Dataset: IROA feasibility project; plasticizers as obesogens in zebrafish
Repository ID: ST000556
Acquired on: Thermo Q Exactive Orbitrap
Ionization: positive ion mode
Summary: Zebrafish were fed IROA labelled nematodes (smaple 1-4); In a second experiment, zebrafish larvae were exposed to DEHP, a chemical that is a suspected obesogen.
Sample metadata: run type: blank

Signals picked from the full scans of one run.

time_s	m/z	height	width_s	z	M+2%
427	74.060	9.8e4	32	-	-
427	109.022	7.1e4	41	-	-
427	102.006	3.9e4	2	-	-
427	99.526	2.3e4	3	-	-
428	83.037	7.5e4	6	-	-
428	211.094	4.3e4	20	-	-
429	90.507	4.7e4	2	-	-
429	101.509	2.8e4	85	-	-
429	129.055	2.6e4	4	-	-
429	90.008	1.9e4	7	-	-
429	82.519	1.9e4	10	-	-
429	72.081	2.3e4	112	-	-
430	77.999	7.3e4	5	-	-
430	236.127	1.8e4	3	-	-
430	156.966	6.7e4	188	-	-
430	83.517	4.9e4	3	-	-
431	74.060	1.1e5	3	-	-
431	155.987	1.8e4	10	-	-
431	90.548	9.6e4	5	-	-
431	275.109	3.0e4	3	-	-
432	253.127	1.8e4	3	-	-
432	289.177	2.1e4	3	-	-
432	270.154	1.8e4	3	-	-
433	83.037	7.3e4	4	-	-
433	83.517	5.2e4	3	-	-
433	90.549	8.9e4	2	-	-
434	70.514	5.6e4	27	-	-
434	102.061	3.8e4	10	-	-
434	83.536	1.0e5	7	-	-
434	141.091	6.2e4	17	-	-
434	112.520	2.8e4	24	-	-
435	181.083	7.2e4	4	-	-
435	78.999	1.9e4	2	-	-
435	111.044	3.1e4	23	-	-
435	82.019	2.5e4	6	-	-
436	77.999	6.9e4	5	-	-
436	90.548	9.2e4	1	-	-
436	109.022	7.3e4	3	-	-
436	173.030	6.2e4	159	-	-
436	117.102	1.7e4	77	-	-
